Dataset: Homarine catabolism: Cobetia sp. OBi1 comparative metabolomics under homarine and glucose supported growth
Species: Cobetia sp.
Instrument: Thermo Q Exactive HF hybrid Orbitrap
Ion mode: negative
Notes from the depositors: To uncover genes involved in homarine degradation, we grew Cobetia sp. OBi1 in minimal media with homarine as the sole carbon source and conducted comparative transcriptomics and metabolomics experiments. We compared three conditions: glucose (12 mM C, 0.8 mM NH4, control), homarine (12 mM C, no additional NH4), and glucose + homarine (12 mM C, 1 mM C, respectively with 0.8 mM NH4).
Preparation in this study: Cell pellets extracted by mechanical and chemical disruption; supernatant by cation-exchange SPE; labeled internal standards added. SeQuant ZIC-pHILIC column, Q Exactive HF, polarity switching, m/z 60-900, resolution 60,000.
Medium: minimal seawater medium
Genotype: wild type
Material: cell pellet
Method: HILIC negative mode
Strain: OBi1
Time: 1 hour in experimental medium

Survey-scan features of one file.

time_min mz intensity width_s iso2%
6.91 183.067 3.0e4 11 -
6.91 202.073 2.7e4 11 -
6.92 116.959 3.0e4 40 -
6.92 152.065 2.8e4 21 -
6.94 125.899 9.2e4 20 -
6.94 61.017 7.2e4 12 -
6.94 144.056 6.6e4 16 -
6.96 145.051 2.5e5 10 -
6.96 65.013 2.3e5 15 -
6.96 120.056 2.2e5 8 -
6.96 131.035 1.8e5 10 -
6.96 110.035 1.7e5 37 -
6.96 118.040 1.7e5 4 -
6.96 136.051 1.7e5 11 -
6.96 123.055 1.6e5 22 -
6.96 121.051 1.6e5 11 -
6.96 122.035 1.5e5 10 -
6.96 130.040 1.5e5 13 -
6.96 134.035 1.5e5 17 -
6.96 163.062 1.5e5 8 -
6.96 171.067 1.5e5 8 -
6.96 133.051 1.4e5 9 -
6.96 148.051 1.4e5 14 -
6.96 159.067 1.3e5 9 -
6.96 157.051 1.3e5 5 -
6.96 150.067 1.3e5 11 -
6.96 107.024 1.1e5 8 -
6.96 147.067 1.0e5 15 -
6.96 90.009 8.7e4 10 -
6.96 175.062 8.4e4 13 -
6.96 186.078 8.0e4 20 -
6.96 149.046 7.4e4 14 -
6.96 108.019 7.2e4 14 -
6.96 93.008 7.1e4 23 -
6.96 162.067 6.8e4 22 -
6.96 189.078 6.8e4 12 -
6.96 172.062 6.5e4 11 -
6.96 177.078 6.3e4 26 -
6.96 121.040 6.2e4 26 -
6.96 134.071 5.4e4 21 -
6.96 161.082 4.8e4 12 -
6.96 119.024 4.4e4 15 -
6.96 116.024 4.4e4 11 -
6.96 139.051 3.9e4 10 -
6.96 187.062 3.6e4 19 -
6.96 216.089 3.5e4 11 -
6.96 201.077 3.4e4 12 -
6.96 123.019 3.3e4 21 -
6.96 138.030 3.2e4 27 -
6.96 152.046 3.1e4 33 -
6.97 172.007 2.7e4 35 -
6.99 311.902 4.9e4 37 -
7.00 61.027 4.1e4 13 -
7.00 144.029 3.9e4 30 -
7.00 88.987 3.4e4 21 -
7.02 148.043 1.9e5 25 -
7.02 105.935 9.7e4 102 -
7.02 134.972 4.7e4 31 -
7.02 127.896 4.3e4 111 -
7.02 325.028 4.0e4 12 -
7.04 346.872 3.8e4 19 -
7.04 61.009 3.0e4 45 -
7.06 115.033 1.4e5 17 -
7.06 119.034 6.3e4 29 -
7.06 61.027 4.3e4 17 -
7.06 159.011 3.5e4 105 -
7.07 95.975 1.4e5 76 -
7.10 233.924 5.6e4 57 -
7.10 560.876 4.3e4 36 -
7.10 366.036 3.5e4 72 -
7.10 198.954 3.4e4 19 -
7.10 176.929 3.2e4 33 -
7.10 210.914 3.1e4 14 -
7.12 131.083 2.4e5 22 -
7.12 165.019 1.2e5 66 -
7.12 143.034 6.2e4 74 -
7.12 156.943 6.0e4 39 -
7.12 257.089 4.8e4 16 -
7.12 212.876 4.2e4 58 -
7.12 95.220 2.8e4 29 -
7.14 235.954 2.2e5 72 -
7.14 102.055 1.8e5 522 -
7.14 194.906 1.8e5 68 -
7.14 313.931 9.7e4 45 -
7.14 314.931 3.0e4 7 -
7.15 101.023 1.7e5 149 -
7.15 292.892 1.2e5 61 -
7.15 170.996 8.3e4 34 -
7.15 242.052 6.3e4 60 -
7.15 312.899 4.3e4 40 -
7.15 215.033 3.2e4 64 -
7.17 214.081 1.2e5 11 -
7.17 61.998 7.9e4 8 -
7.17 292.104 6.3e4 23 -
7.17 234.932 4.7e4 40 -
7.17 234.921 4.2e4 17 -
7.17 309.083 4.2e4 27 -
7.17 370.869 3.6e4 43 -
7.17 206.046 3.2e4 56 -
7.19 155.946 9.9e4 64 -
7.19 127.050 2.7e4 20 -
7.20 174.954 1.9e5 70 -
7.22 113.023 1.0e5 56 -
7.22 146.072 3.0e4 7 -
7.22 90.009 2.8e4 6 -
7.25 146.045 1.5e5 17 -
7.25 164.035 5.9e4 70 -
7.25 174.962 4.8e4 23 -
7.27 65.997 4.5e4 22 -
7.28 178.996 7.3e4 19 -
7.28 134.071 3.8e4 22 -
7.28 166.957 3.1e4 24 -
7.33 188.093 5.4e4 77 -
7.33 240.997 4.2e4 18 -
7.35 61.002 1.1e5 6 -
7.35 408.839 5.0e4 15 -
7.35 144.056 4.1e4 15 -
7.35 274.867 3.8e4 16 -
7.35 61.027 3.6e4 21 -
7.35 198.078 3.5e4 14 -
7.35 61.004 2.9e4 7 -
7.38 95.220 2.7e4 26 -
7.39 76.987 7.2e4 9 -
7.41 94.963 3.1e4 13 -
7.44 122.085 8.6e4 17 -
7.44 340.847 4.3e4 9 -
7.44 276.864 3.4e4 18 -
7.44 98.955 3.1e4 70 -
7.46 228.972 4.5e4 14 -
7.46 61.009 3.6e4 7 -
7.48 61.998 1.0e5 17 -
7.49 184.085 1.5e5 15 -
7.49 103.014 3.5e4 38 -
7.51 145.051 2.1e5 7 -
7.51 131.035 1.6e5 6 -
7.51 203.082 1.5e5 23 -
7.51 130.040 1.4e5 5 -
7.51 105.045 1.3e5 7 -
7.51 118.040 1.3e5 4 -
7.51 171.067 1.2e5 4 -
7.51 148.051 1.2e5 4 -
7.51 159.067 9.7e4 9 -
7.51 157.051 9.5e4 8 -
7.51 186.078 8.7e4 15 -
7.51 307.678 7.7e4 53 -
7.52 96.984 2.3e5 205 -
7.52 230.970 5.4e4 14 -
7.52 374.028 3.9e4 18 -
7.52 306.678 3.2e4 11 -
7.52 434.836 3.1e4 42 -
7.54 303.887 7.6e4 13 -
7.54 206.101 4.7e4 28 -
7.56 93.008 6.3e4 12 -
7.56 226.761 4.9e4 47 -
7.56 108.056 4.5e4 24 -
7.56 61.005 4.3e4 5 -
7.57 360.872 1.0e5 35 -
7.57 118.910 2.9e4 15 -
7.60 203.903 5.4e4 23 -
7.60 181.842 4.5e4 22 -
7.60 120.908 4.3e4 10 -
7.60 298.687 4.3e4 28 -
7.60 317.051 3.7e4 15 -
7.60 115.014 3.1e4 29 -
7.62 220.894 1.4e5 36 -
7.62 172.007 2.7e4 13 -
7.64 61.115 1.6e5 35 -
7.64 266.090 1.5e5 15 -
7.64 354.878 1.2e5 35 -
7.64 157.051 1.1e5 8 -
7.64 136.051 8.8e4 6 -
7.64 131.035 8.6e4 13 -
7.64 122.035 6.3e4 30 -
7.64 65.997 5.4e4 11 -
7.64 185.022 5.2e4 11 -
7.64 80.728 3.9e4 7 -
7.64 372.030 3.6e4 20 -
7.64 81.104 3.6e4 6 -
7.65 299.686 1.6e5 49 -
7.65 301.889 5.7e4 10 -
7.65 61.036 5.7e4 52 -
7.65 61.004 4.3e4 21 -
7.67 179.844 4.3e4 20 -
7.69 222.765 2.1e5 56 -
7.69 119.024 2.9e4 12 -
7.69 343.880 2.7e4 18 -
7.71 180.842 2.5e5 31 -
7.71 267.074 2.3e5 18 -
7.71 184.822 2.1e5 54 -
7.71 224.763 1.5e5 57 -
7.71 256.879 1.5e5 71 -
7.71 205.901 9.4e4 19 -
7.71 374.869 5.5e4 24 -
7.71 376.867 5.3e4 25 -
7.71 207.899 4.6e4 23 -
7.71 258.783 4.6e4 31 -
7.71 496.853 3.4e4 15 -
7.72 158.844 1.3e5 24 -
7.72 216.898 1.2e5 39 -
7.72 61.017 1.1e5 6 -
7.72 394.818 5.9e4 26 -
7.72 300.684 3.8e4 14 -
7.72 118.910 3.1e4 27 -
7.72 101.035 2.9e4 14 -
7.72 468.865 2.7e4 9 -
7.74 160.842 2.1e5 26 -
7.74 171.847 1.5e5 56 -
7.74 392.820 1.4e5 44 -
7.74 390.822 1.1e5 45 -
7.74 233.932 4.7e4 24 -
7.74 78.931 4.7e4 39 -
7.74 296.689 3.9e4 30 -
7.74 235.930 3.5e4 9 -
7.74 345.878 3.1e4 18 -
7.76 162.840 1.0e5 24 -
7.76 80.929 5.9e4 36 -
7.76 470.863 3.5e4 13 -
7.77 159.011 3.5e4 5 -
7.79 144.921 3.6e4 22 -
7.81 170.996 2.8e4 20 -
7.83 180.827 2.4e5 54 -
7.83 103.014 3.5e4 22 -
7.83 139.937 3.0e4 9 -
7.83 115.014 2.7e4 8 -
7.84 80.902 5.4e4 24 -
7.84 78.905 4.8e4 30 -
7.84 94.962 4.7e4 74 -
7.86 220.767 8.0e4 50 -
7.86 94.029 4.4e4 20 -
7.86 198.799 4.0e4 52 -
7.88 290.007 4.9e4 59 -
7.88 227.282 4.5e4 85 -
7.91 167.851 2.7e5 58 -
7.91 255.882 2.1e5 72 -
7.91 126.055 3.0e4 8 -
7.91 242.103 3.0e4 7 -
7.93 284.734 3.4e4 19 -
7.93 105.935 3.1e4 27 -
7.93 103.998 2.9e4 9 -
7.95 460.782 3.4e4 14 -
7.95 314.849 3.0e4 11 -
7.97 88.987 3.1e4 27 -
8.04 292.005 5.2e4 55 -
8.04 94.996 4.9e4 98 -
8.06 253.884 2.0e5 70 -
8.06 146.024 6.3e4 32 -
8.07 141.000 1.9e5 26 -
8.07 68.024 1.5e5 13 -
8.07 82.960 1.3e5 7 -
8.07 96.019 1.0e5 6 -
8.07 157.011 8.6e4 33 -
8.07 61.005 4.9e4 16 -
8.07 135.042 4.6e4 12 -
8.07 116.024 4.5e4 17 -
8.07 120.908 3.9e4 26 -
8.07 179.056 3.7e4 26 -
8.07 274.866 3.7e4 29 -
8.09 157.007 1.4e5 6 -
8.09 61.998 1.4e5 11 -
8.09 128.009 1.1e5 14 -
8.09 212.017 7.2e4 17 -
8.09 94.029 6.6e4 20 -
8.09 334.857 6.2e4 29 -
8.09 61.027 5.6e4 39 -
8.09 69.008 5.5e4 20 -
8.09 159.011 4.5e4 19 -
8.09 283.629 4.0e4 125 -
8.09 123.019 3.7e4 36 -
8.09 258.081 3.5e4 5 -
8.09 134.972 2.7e4 9 -
8.11 100.003 8.0e4 20 -
8.11 120.031 6.5e4 15 -
8.11 310.903 5.1e4 9 -
8.11 157.061 4.6e4 14 -
8.11 187.062 4.4e4 17 -
8.11 314.849 3.7e4 11 -
8.11 108.030 3.4e4 9 -
8.11 172.007 3.1e4 28 -
8.13 212.131 6.0e4 24 -
8.13 211.063 4.4e4 12 -
8.13 276.864 4.1e4 20 -
8.13 123.008 3.9e4 22 -
8.13 101.035 3.6e4 10 -
8.14 65.013 2.6e5 4 -
8.14 82.040 2.5e5 23 -
8.14 154.947 2.1e5 30 -
8.14 95.024 1.8e5 21 -
8.14 136.051 1.8e5 4 -
8.14 133.051 1.8e5 4 -
8.14 120.056 1.7e5 8 -
8.14 130.040 1.6e5 5 -
8.14 121.051 1.6e5 10 -
8.14 105.045 1.5e5 10 -
8.14 123.055 1.5e5 25 -
8.14 159.067 1.4e5 4 -
8.14 157.050 1.4e5 21 -
8.14 171.067 1.3e5 13 -
8.14 118.040 1.3e5 9 -
8.14 163.062 1.2e5 15 -
8.14 99.019 1.2e5 36 -
8.14 147.067 1.1e5 4 -
8.14 122.035 1.0e5 9 -
8.14 198.078 9.3e4 4 -
8.14 186.078 8.9e4 9 -
8.14 76.987 8.4e4 13 -
8.14 173.082 8.3e4 5 -
8.14 121.040 8.2e4 17 -
8.14 96.056 7.9e4 14 -
8.14 138.066 7.2e4 10 -
8.14 108.056 6.9e4 9 -
8.14 84.019 6.6e4 19 -
8.14 108.019 6.4e4 24 -
8.14 175.062 6.2e4 40 -
8.14 162.067 5.8e4 9 -
8.14 189.077 5.5e4 20 -
8.14 119.024 4.0e4 17 -
8.14 230.952 3.3e4 7 -
8.14 112.003 3.1e4 12 -
8.14 111.008 3.0e4 19 -
8.16 82.029 1.2e5 32 -
8.16 61.036 6.6e4 15 -
8.16 212.876 5.4e4 14 -
8.16 67.029 5.1e4 60 -
8.16 110.024 2.9e4 40 -
8.18 112.014 8.4e4 24 -
8.18 194.939 7.2e4 17 -
8.18 158.016 5.6e4 13 -
8.18 211.278 5.1e4 24 -
8.18 113.060 4.8e4 15 -
8.18 115.014 4.6e4 30 -
8.18 90.970 4.2e4 45 -
8.18 152.046 3.1e4 12 -
8.18 127.050 2.7e4 7 -
8.19 410.837 9.7e4 16 -
8.19 173.957 7.4e4 25 -
8.19 408.839 6.1e4 22 -
8.19 264.061 5.2e4 10 -
8.19 256.886 3.7e4 70 -
8.19 256.086 3.1e4 13 -
8.21 331.862 8.4e4 17 -
8.21 148.112 7.4e4 27 -
8.21 288.084 3.9e4 15 -
8.23 93.020 1.3e5 7 -
8.23 174.954 5.8e4 25 -
8.24 300.009 2.2e5 28 -
8.24 348.870 9.3e4 20 -
8.24 61.017 9.0e4 13 -
8.24 333.859 7.8e4 32 -
8.24 324.003 4.7e4 14 -
8.24 103.014 4.6e4 25 -
8.26 140.985 1.3e5 86 -
8.26 227.286 5.3e4 33 -
8.26 143.034 4.9e4 30 -
8.26 129.030 4.6e4 40 -
8.28 110.035 2.6e5 18 -
8.28 257.734 1.7e5 13 -
8.28 131.035 1.4e5 5 -
8.28 124.051 1.0e5 6 -
8.28 346.872 9.9e4 17 -
8.28 150.066 9.5e4 6 -
8.28 132.867 9.2e4 4 -
8.28 235.954 8.0e4 18 -
8.28 261.730 6.9e4 13 -
8.28 177.078 5.4e4 7 -
8.28 129.055 4.8e4 38 -
8.28 96.911 4.7e4 58 -
8.28 155.082 4.4e4 8 -
8.28 190.073 4.3e4 5 -
8.28 172.062 3.9e4 6 -
8.28 124.039 3.0e4 12 -
8.29 145.013 5.0e4 38 -
8.29 94.913 4.4e4 53 -
8.29 165.077 3.2e4 5 -
8.29 101.035 3.0e4 23 -
8.29 184.062 2.6e4 10 -
8.31 101.023 1.8e5 72 -
8.31 255.736 7.4e4 9 -
8.31 65.997 6.1e4 28 -
8.31 248.080 5.2e4 17 -
8.33 259.732 1.8e5 12 -
8.33 125.899 1.3e5 21 -
8.33 140.872 7.5e4 23 -
8.33 127.896 5.5e4 27 -
8.33 322.005 4.7e4 15 -
8.33 185.022 4.3e4 27 -
8.33 162.982 3.0e4 5 -
8.34 278.055 9.0e4 13 -
8.34 182.810 3.6e4 11 -
8.38 211.786 9.5e4 14 -
8.38 312.926 5.2e4 23 -
8.38 61.027 4.6e4 10 -
8.38 117.928 3.6e4 28 -
8.39 138.875 1.9e5 24 -
8.39 213.784 1.7e5 16 -
8.39 61.002 1.3e5 7 -
8.39 217.779 4.5e4 11 -
8.41 178.815 2.0e5 19 -
8.41 176.817 1.3e5 19 -
8.41 180.812 9.8e4 13 -
8.41 61.005 5.5e4 13 -
